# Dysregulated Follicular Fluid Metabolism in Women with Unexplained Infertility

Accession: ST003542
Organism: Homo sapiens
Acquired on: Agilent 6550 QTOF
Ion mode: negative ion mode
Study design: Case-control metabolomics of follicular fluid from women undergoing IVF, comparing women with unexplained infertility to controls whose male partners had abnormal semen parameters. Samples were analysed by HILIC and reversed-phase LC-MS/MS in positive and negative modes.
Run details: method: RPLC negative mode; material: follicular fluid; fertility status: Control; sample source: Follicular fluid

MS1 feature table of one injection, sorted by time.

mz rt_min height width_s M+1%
365.1835 6.20 5.0e3 24 -
345.2023 6.23 6.6e3 26 22
136.8889 6.26 2.9e3 241 -
497.2621 6.32 1.1e4 32 -
499.2640 6.36 4.7e3 34 30
449.1680 6.43 3.4e3 27 32
498.2653 6.43 3.1e3 33 -
128.8897 6.44 6.0e3 299 -
427.1239 6.46 4.5e3 33 -
369.1691 6.48 8.9e4 42 19
390.2348 6.51 3.5e3 30 -
600.3841 6.56 6.8e3 9 33
371.1685 6.56 5.4e3 42 -
174.8359 6.60 5.3e3 332 -
423.1479 6.67 4.1e3 28 27
421.1504 6.71 1.1e4 29 -
130.8868 6.92 6.6e3 285 -
132.8828 7.01 3.1e3 181 -
150.8841 7.06 3.7e3 137 -
487.2961 7.13 1.5e4 36 30
479.2516 7.13 6.4e3 72 33
643.2388 7.14 1.4e5 28 32
469.2961 7.22 7.7e3 90 32
485.2908 7.47 5.3e4 50 26
483.2840 7.52 1.5e5 32 26
546.2906 7.52 6.3e3 37 32
415.2796 7.52 4.1e3 30 30
337.2333 7.52 3.0e3 34 29
395.1851 7.54 1.9e4 42 26
496.2979 7.54 3.5e3 34 -
472.9974 7.54 3.2e3 90 -
397.1998 7.57 1.4e4 55 27
448.3022 7.57 1.2e4 28 35
380.9866 7.57 3.2e3 133 -
399.2143 7.61 9.1e3 40 23
465.2674 7.66 5.4e3 103 29
463.2543 7.75 3.7e3 68 34
481.2663 7.79 2.2e4 37 30
504.9990 7.79 3.0e3 124 -
443.2754 7.90 1.9e4 34 29
172.8367 7.90 5.8e3 65 -
537.0036 7.94 3.4e3 108 -
522.9977 7.94 3.2e3 116 -
449.2500 7.98 3.7e3 32 -
284.2196 7.98 3.6e3 33 -
293.2076 8.02 8.4e3 34 25
450.9927 8.02 3.0e3 133 -
227.1987 8.08 3.3e3 30 -
456.9920 8.08 3.1e3 77 -
429.2906 8.08 3.0e3 45 -
502.2677 8.12 1.3e5 30 21
452.2747 8.12 9.0e4 62 21
512.2939 8.12 7.0e3 30 33
516.9986 8.12 2.9e3 249 -
560.2227 8.18 5.5e3 32 28
555.0014 8.18 3.5e3 97 -
430.9845 8.18 3.1e3 71 -
170.8315 8.18 3.1e3 144 -
383.2539 8.24 6.4e3 32 32
333.1125 8.24 6.0e3 40 -
265.1445 8.30 2.4e4 44 13
546.2908 8.30 7.6e3 29 28
418.9911 8.30 3.3e3 126 -
478.2902 8.36 1.2e5 27 21
576.2810 8.36 2.9e4 23 28
552.2826 8.36 2.8e4 20 28
297.1494 8.36 1.0e4 39 18
586.2413 8.36 7.9e3 23 28
311.1980 8.36 5.7e3 31 -
295.2234 8.36 3.5e3 39 -
496.2971 8.36 3.3e3 29 -
468.9943 8.36 2.9e3 134 -
516.2823 8.44 6.0e4 24 20
466.2894 8.44 4.0e4 29 49
431.3125 8.44 3.7e4 27 25
526.2894 8.44 1.5e4 33 31
538.3093 8.44 1.2e4 33 32
395.2548 8.44 5.6e3 35 32
253.2138 8.44 4.6e3 31 -
343.2233 8.44 3.9e3 35 -
587.0053 8.44 3.5e3 80 -
569.0076 8.44 3.2e3 109 -
581.0044 8.44 3.0e3 123 -
589.0043 8.44 2.9e3 139 -
476.2745 8.51 5.0e4 28 24
397.2692 8.51 2.4e4 32 26
612.2557 8.51 1.5e4 22 31
441.2596 8.51 5.0e3 32 36
309.1700 8.51 4.4e3 51 17
325.2085 8.51 4.2e3 24 -
439.2447 8.51 3.3e3 51 34
554.2991 8.57 8.0e5 30 27
504.3068 8.57 4.7e5 25 23
500.2746 8.57 4.7e4 33 27
279.2295 8.57 2.0e4 30 22
995.6045 8.57 9.6e3 25 51
636.2532 8.57 6.5e3 22 28
578.2989 8.63 3.3e5 28 26
564.3272 8.63 8.1e4 28 25
588.3265 8.63 3.2e4 32 30
524.2741 8.63 2.3e4 28 28
971.6043 8.63 8.3e3 25 57
303.2295 8.63 7.3e3 33 27
602.2983 8.73 4.4e4 34 32
605.2997 8.73 4.7e3 23 -
321.2392 8.77 1.6e4 31 18
947.6051 8.77 9.5e3 28 57
612.3254 8.77 6.3e3 34 30
271.2249 8.86 2.8e4 31 17
297.2405 8.86 1.6e4 31 21
311.1658 8.86 1.5e4 69 18
345.2398 8.86 8.5e3 31 22
540.3289 8.90 4.8e5 41 27
255.2304 8.90 7.4e4 48 15
530.3000 8.97 2.9e6 44 24
480.3075 8.97 2.1e6 44 23
619.2847 8.97 1.0e4 40 -
973.6205 8.97 6.2e3 36 55
436.2798 9.03 1.5e4 33 23
483.3042 9.03 9.1e3 38 -
590.3408 9.03 8.8e3 38 32
347.2566 9.08 6.5e4 25 22
323.2563 9.08 2.5e4 25 23
581.3143 9.08 1.8e4 28 -
604.3037 9.08 1.7e4 56 30
383.2329 9.08 7.7e3 25 23
359.2322 9.08 4.0e3 21 -
438.2932 9.08 3.4e3 33 -
415.3179 9.19 6.6e3 28 39
598.2868 9.19 3.2e3 56 33
371.2558 9.19 3.2e3 28 -
556.3152 9.24 6.1e5 36 28
506.3235 9.24 3.6e5 31 23
566.3435 9.24 7.3e4 36 27
588.2582 9.24 2.0e4 59 27
462.2959 9.24 7.9e3 28 37
327.2306 9.24 4.7e3 34 -
524.3262 9.24 3.1e3 31 -
820.5124 9.24 2.9e3 28 52
494.3228 9.32 5.7e4 30 25
516.3163 9.32 2.8e4 30 26
325.1815 9.32 2.8e4 37 21
464.3116 9.32 2.2e4 49 -
466.3255 9.32 2.2e4 34 27
299.2565 9.32 1.9e4 30 19
514.3038 9.32 1.8e4 28 27
975.6371 9.32 1.1e4 28 50
421.2236 9.32 9.3e3 46 23
614.2720 9.32 8.5e3 25 29
349.2703 9.32 4.5e3 21 -
526.3458 9.32 3.6e3 34 32
544.3163 9.37 1.1e5 30 24
542.3331 9.37 3.5e4 60 26
582.3268 9.37 3.4e4 20 -
281.2460 9.37 2.1e4 42 21
606.3229 9.37 9.6e3 21 -
490.3269 9.37 3.9e3 24 -
373.2712 9.37 3.7e3 27 -
608.3274 9.37 3.4e3 34 -
538.2656 9.37 3.4e3 27 -
492.3421 9.45 1.8e4 33 29
325.2718 9.45 1.1e4 27 19
293.1761 9.45 7.7e3 90 20
552.3618 9.45 3.3e3 33 -
592.3558 9.45 3.2e3 33 43
329.2451 9.50 3.0e3 30 -
375.2868 9.59 4.3e3 26 -
558.3311 9.64 2.7e6 39 26
508.3391 9.64 1.3e6 34 27
568.3602 9.64 3.2e5 28 27
283.2618 9.64 5.4e4 39 18
339.1971 9.64 2.0e4 54 21
465.3146 9.64 6.3e3 42 -
987.6723 9.64 3.4e3 25 -
463.2224 9.64 2.9e3 36 -
331.2614 9.74 4.1e3 25 -
626.3164 9.74 4.0e3 39 -
584.3457 9.79 9.1e4 34 29
534.3530 9.79 4.0e4 28 27
425.3028 9.79 1.1e4 25 33
594.3737 9.79 9.6e3 34 39
463.3373 9.79 6.7e3 39 -
391.2238 9.79 5.5e3 34 -
620.2858 9.79 4.7e3 42 -
489.3544 9.79 4.4e3 25 -
670.2259 9.79 3.4e3 39 -
668.2291 9.79 3.4e3 34 -
616.2881 9.86 4.0e4 42 27
439.3722 9.86 1.5e4 28 27
475.3499 9.86 7.8e3 22 -
572.3464 9.91 1.6e4 25 28
357.2769 9.91 1.4e4 25 27
544.3430 9.91 1.3e4 18 -
393.2529 9.91 8.3e3 25 -
465.3524 9.91 7.7e3 34 -
522.3527 9.91 6.6e3 25 35
676.2438 9.91 3.7e3 42 -
653.2956 9.91 3.4e3 20 -
395.2519 9.91 3.4e3 16 -
671.2652 10.01 3.5e5 22 33
537.4111 10.01 2.4e4 22 36
445.3304 10.01 2.1e4 22 31
477.3662 10.01 2.0e4 22 -
467.3696 10.01 1.5e4 22 31
479.3650 10.01 8.0e3 22 -
681.2916 10.01 7.8e3 18 -
427.3745 10.01 3.9e3 22 -
539.4277 10.07 4.9e4 24 30
441.3910 10.07 4.6e4 22 26
397.3643 10.07 1.0e4 19 -
433.3398 10.07 9.8e3 18 -
491.3700 10.07 8.5e3 24 -
536.3675 10.07 7.3e3 24 -
425.3597 10.07 7.0e3 22 -
588.3559 10.07 6.4e3 24 -
435.3420 10.07 5.7e3 22 -
409.3644 10.07 5.2e3 19 -
457.3397 10.07 4.7e3 19 -
116.9942 10.07 3.5e3 99 -
612.3760 10.16 5.4e4 24 33
562.3825 10.16 1.8e4 18 -
493.3846 10.16 1.6e4 29 -
473.3580 10.16 1.5e4 23 32
519.3997 10.16 1.4e4 34 38
449.3574 10.16 1.3e4 23 29
517.3849 10.16 1.0e4 29 -
164.8341 10.16 9.8e3 62 -
423.3774 10.16 5.9e3 23 -
421.3634 10.16 5.2e3 22 -
622.4028 10.16 4.7e3 23 -
542.8412 10.16 3.7e3 29 -
544.8395 10.16 3.2e3 23 -
473.2794 10.22 7.8e4 23 26
160.8401 10.22 3.1e4 62 -
495.4003 10.22 1.5e4 23 -
411.3796 10.22 1.4e4 23 -
598.3946 10.22 1.1e4 23 -
565.4389 10.22 7.6e3 32 39
545.4158 10.22 7.3e3 24 -
475.3710 10.22 6.1e3 19 -
600.3925 10.22 4.3e3 19 -
451.3729 10.22 3.7e3 20 -
381.3328 10.22 3.6e3 19 -
593.4748 10.31 1.4e5 23 36
162.8372 10.31 3.1e4 57 -
521.4165 10.31 2.9e4 24 34
591.4558 10.31 2.6e4 28 36
567.4576 10.31 1.9e4 28 37
589.4391 10.31 5.9e3 28 -
595.4907 10.40 2.5e5 19 34
569.4715 10.40 1.4e4 32 37
547.4295 10.40 1.0e4 27 -
501.3891 10.40 9.0e3 19 -
503.4045 10.40 8.8e3 18 -
523.4299 10.40 8.1e3 23 -
617.4679 10.40 6.2e3 19 -
571.4336 10.40 5.5e3 23 -
575.4638 10.47 5.9e4 23 35
573.4475 10.47 2.9e4 23 39
549.4476 10.47 2.6e4 28 33
193.8128 10.47 4.7e3 55 -
197.8059 10.54 9.2e4 51 -
195.8088 10.54 7.8e4 55 2
199.8026 10.54 4.2e4 55 -
896.5807 10.54 2.2e4 22 45
551.4620 10.54 1.7e4 27 34
201.7997 10.54 9.0e3 55 -
529.4211 10.54 6.5e3 17 -
579.3869 10.54 3.9e3 17 -
734.5298 10.61 5.7e4 18 -
577.4779 10.61 3.2e4 27 38
707.4852 10.61 1.7e4 18 40
531.4353 10.61 5.1e3 18 -
555.4424 10.61 5.0e3 27 -
681.4664 10.61 4.2e3 27 -
640.4072 10.61 4.1e3 22 -
624.4108 10.61 3.9e3 27 41
657.4888 10.61 3.5e3 18 -
583.4866 10.61 3.4e3 18 -
752.5232 10.61 3.3e3 22 -
633.5005 10.61 3.1e3 18 -
735.5193 10.68 3.2e5 22 45
709.5015 10.68 1.8e5 18 36
685.5243 10.68 4.8e4 18 41
557.4530 10.68 4.6e4 18 38
659.5083 10.68 3.8e4 18 38
626.4258 10.68 1.6e4 22 -
635.5184 10.68 6.3e3 18 39
628.4251 10.68 6.1e3 18 -
645.4810 10.68 4.6e3 18 44
848.5123 10.68 4.3e3 22 49
695.4816 10.68 3.8e3 33 -
559.4664 10.76 1.8e4 18 38
611.5198 10.76 1.1e4 22 41
465.3013 10.76 1.0e4 22 36
647.4944 10.76 8.1e3 22 44
761.5276 10.76 6.8e3 22 -
637.5322 10.76 5.1e3 17 -
808.5161 10.76 4.0e3 25 50
737.5324 10.84 6.7e5 25 -
739.5326 10.84 2.7e5 20 36
687.5403 10.84 9.5e4 20 39
571.4935 10.84 7.7e4 20 -
723.5168 10.84 6.0e4 29 52
762.5047 10.84 3.6e4 15 -
714.5032 10.84 1.5e4 20 44
798.4916 10.84 4.3e3 17 -
722.5110 10.91 4.4e4 24 -
764.5225 10.91 2.7e4 24 -
763.5345 10.91 2.7e4 24 -
814.5109 10.91 1.6e4 19 48
720.5022 10.91 5.6e3 15 -
698.5052 10.91 5.2e3 24 63
479.3517 10.91 3.7e3 19 -
509.3276 10.91 3.3e3 15 -
745.5154 10.97 2.0e5 19 56
599.5251 10.97 8.8e4 15 36
769.5145 10.97 7.2e4 15 47
749.5312 10.97 6.4e4 24 -
842.6224 10.97 1.2e4 19 47
716.5173 10.97 6.2e3 24 -
717.5102 10.97 3.5e3 27 -
713.5495 10.97 3.3e3 24 -
766.5349 11.02 7.5e4 23 44
750.5383 11.02 5.7e4 23 52
721.5125 11.02 3.7e4 19 -
857.5141 11.02 3.2e4 19 47
790.5263 11.02 2.5e4 19 -
833.5148 11.02 1.8e4 23 52
774.5370 11.02 1.6e4 27 49
726.5341 11.02 1.0e4 19 -
727.5070 11.02 8.3e3 19 -
862.6411 11.02 6.0e3 27 52
860.6312 11.02 5.3e3 23 -
881.5130 11.02 4.6e3 23 48
651.4706 11.02 4.3e3 19 -
654.5541 11.02 4.2e3 19 -
697.4910 11.02 3.7e3 19 -
792.5297 11.08 3.6e5 27 43
816.5291 11.08 2.6e5 27 44
844.6374 11.08 9.5e4 23 -
840.5281 11.08 9.0e4 27 45
846.6421 11.08 5.2e4 19 -
742.5352 11.08 5.0e4 27 44
826.5554 11.08 4.3e4 27 49
729.5176 11.08 2.6e4 23 47
850.5534 11.08 1.6e4 23 50
859.5265 11.08 1.6e4 23 48
835.5294 11.08 1.5e4 23 46
883.5285 11.08 1.4e4 23 55
627.5547 11.08 1.4e4 19 -
776.5458 11.08 1.2e4 23 45
753.5271 11.08 1.1e4 27 53
653.4850 11.08 9.1e3 19 42
629.4869 11.08 9.1e3 19 35
680.5677 11.08 7.8e3 15 43
629.5524 11.08 5.9e3 19 48
700.5197 11.08 4.3e3 27 62
703.5014 11.08 4.3e3 19 56
700.5949 11.08 3.8e3 19 47
677.4878 11.08 3.4e3 23 -
542.5024 11.08 3.0e3 15 -
802.5554 11.16 7.4e4 23 44
682.5864 11.16 5.5e4 16 42
765.5598 11.16 1.6e4 25 -
655.4978 11.16 8.8e3 19 -
800.5333 11.16 6.5e3 36 49
705.5132 11.16 5.8e3 27 57
733.5347 11.16 5.2e3 41 -
658.5688 11.16 4.6e3 16 -
657.5723 11.16 4.4e3 16 -
866.5432 11.16 4.3e3 25 58
885.5476 11.22 4.3e5 25 48
861.5461 11.22 6.8e4 25 49
828.5680 11.22 3.6e4 25 44
685.5983 11.22 1.4e4 12 -
686.5994 11.22 1.1e4 21 41
852.5651 11.22 1.1e4 31 47
909.5445 11.22 1.0e4 25 51
670.5875 11.22 5.2e3 17 -
570.5337 11.22 3.1e3 17 -
715.5662 11.22 3.0e3 35 -
696.5970 11.22 3.0e3 17 -
804.5665 11.29 3.1e4 29 42
911.5564 11.29 8.7e3 30 50
791.5742 11.29 8.6e3 25 -
820.5580 11.36 2.2e5 29 44
844.5585 11.36 1.6e5 25 47
830.5824 11.36 4.1e4 25 46
868.5573 11.36 3.0e4 29 52
854.5842 11.36 2.5e4 25 54
770.5585 11.36 1.3e4 25 -
878.5793 11.36 4.9e3 29 59
846.5689 11.43 1.0e5 25 -
857.6018 11.43 6.5e3 17 69
913.5705 11.43 4.3e3 29 51
845.6255 11.50 6.6e4 35 63
819.6058 11.50 3.9e4 27 -
834.7003 11.50 1.7e4 16 -
793.5886 11.50 1.6e4 20 -
